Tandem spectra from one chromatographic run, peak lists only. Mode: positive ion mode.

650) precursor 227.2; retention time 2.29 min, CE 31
high (above 30% of base peak):
209.2
low (below 10%):
100.2 117.2 210.3

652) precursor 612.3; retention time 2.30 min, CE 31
high (above 30% of base peak):
574.7
mid (10-30%):
569.3 600.3
low (below 10%):
377.1 490.1 508.3 527.1 550.4 551.6 554.7 556.5 560.6 594.0 601.2

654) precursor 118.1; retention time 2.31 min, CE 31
high (above 30% of base peak):
72.1

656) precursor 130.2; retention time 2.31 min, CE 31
high (above 30% of base peak):
74.1 130.2
mid (10-30%):
57.2 84.1
low (below 10%):
72.2 75.2 83.1 88.1 97.0 101.1 102.2 111.0 112.1 113.1

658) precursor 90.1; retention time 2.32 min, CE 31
high (above 30% of base peak):
61.3 62.0 72.1
low (below 10%):
58.3 59.1 70.0 73.1 90.2

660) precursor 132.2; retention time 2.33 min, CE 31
high (above 30% of base peak):
86.1
low (below 10%):
57.2 74.1 75.2

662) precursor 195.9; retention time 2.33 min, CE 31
high (above 30% of base peak):
153.1 163.9
mid (10-30%):
152.2
low (below 10%):
133.0 151.1 154.1 167.0 177.1 178.1 179.0 181.7

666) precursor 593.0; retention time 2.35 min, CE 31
high (above 30% of base peak):
506.3 575.0 580.7 581.3
mid (10-30%):
215.1 243.1 528.2
low (below 10%):
223.2 500.0 512.2 523.4 546.2 549.3 572.4

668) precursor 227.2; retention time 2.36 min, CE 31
high (above 30% of base peak):
209.2
low (below 10%):
100.1 117.2 210.2

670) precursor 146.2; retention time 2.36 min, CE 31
high (above 30% of base peak):
85.1 127.1
mid (10-30%):
86.1 128.1 129.1
low (below 10%):
87.2 99.0 100.1 101.2 102.0 103.1 117.9 119.1 146.2

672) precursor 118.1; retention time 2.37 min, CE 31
high (above 30% of base peak):
72.1

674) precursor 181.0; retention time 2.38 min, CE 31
high (above 30% of base peak):
133.2 134.1 149.0
mid (10-30%):
135.1 163.1
low (below 10%):
120.1 121.2 123.1 132.2 138.2 152.2 153.1 162.1 164.1

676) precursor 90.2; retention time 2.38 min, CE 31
high (above 30% of base peak):
61.3 62.1 72.1
low (below 10%):
58.2 73.2

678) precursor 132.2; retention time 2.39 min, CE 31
high (above 30% of base peak):
86.2

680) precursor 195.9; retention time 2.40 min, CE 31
high (above 30% of base peak):
163.9
low (below 10%):
89.1 133.2 151.1 154.2 167.2 177.0 178.0 179.1 181.7

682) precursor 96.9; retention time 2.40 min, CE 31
high (above 30% of base peak):
69.1 79.2
mid (10-30%):
55.2 67.4

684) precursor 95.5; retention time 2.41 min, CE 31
high (above 30% of base peak):
67.2
mid (10-30%):
68.2 79.1
low (below 10%):
57.0 69.3

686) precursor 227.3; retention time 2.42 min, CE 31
high (above 30% of base peak):
209.2
low (below 10%):
100.2 114.1 117.2 210.2

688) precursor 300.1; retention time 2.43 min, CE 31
high (above 30% of base peak):
283.2

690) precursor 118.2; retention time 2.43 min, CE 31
high (above 30% of base peak):
72.1

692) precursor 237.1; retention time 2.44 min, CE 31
high (above 30% of base peak):
162.0

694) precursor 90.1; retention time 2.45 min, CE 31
high (above 30% of base peak):
61.9 72.1
mid (10-30%):
60.8
low (below 10%):
58.1 59.2 73.1 90.2

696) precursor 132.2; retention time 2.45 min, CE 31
high (above 30% of base peak):
86.1

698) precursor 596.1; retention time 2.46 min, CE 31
high (above 30% of base peak):
460.6 488.0 502.0
mid (10-30%):
452.4 493.0 526.0
low (below 10%):
341.4 394.7 403.9 479.0 489.0 502.9 542.4 583.3

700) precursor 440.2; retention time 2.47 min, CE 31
high (above 30% of base peak):
152.1 223.1
low (below 10%):
135.1 153.1 166.2 176.2 188.2 194.2 206.2 224.1 267.3 394.0 422.5

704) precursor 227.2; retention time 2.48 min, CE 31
high (above 30% of base peak):
209.2
low (below 10%):
100.2 117.1 210.2

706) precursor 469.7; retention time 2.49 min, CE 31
high (above 30% of base peak):
448.9
mid (10-30%):
189.1 402.4 457.5
low (below 10%):
161.2 286.2 317.2 398.3 407.2 416.2 443.0 446.3 451.5 458.5

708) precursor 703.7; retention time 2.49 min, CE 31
high (above 30% of base peak):
552.1 609.6 629.1 638.0 647.6 685.7 694.4 695.1
mid (10-30%):
446.3 543.1 575.4 646.9 672.6 688.4

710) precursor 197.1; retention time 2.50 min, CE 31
high (above 30% of base peak):
179.1
low (below 10%):
70.1 124.1 151.1 164.0 165.0 169.3 178.2 180.1

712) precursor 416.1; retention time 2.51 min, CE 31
high (above 30% of base peak):
399.0
low (below 10%):
340.2 343.1 353.1

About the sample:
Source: Rattus norvegicus
Instrument: Thermo Q Exactive Orbitrap
Sample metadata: material: brain tissue; method: positive mode, reversed phase C18-PFP; chromatography: Reversed phase; ACE Excel 2 C18-PFP (100 x 2.1mm, 2um)
Dataset: Cocaine administration and withdrawal
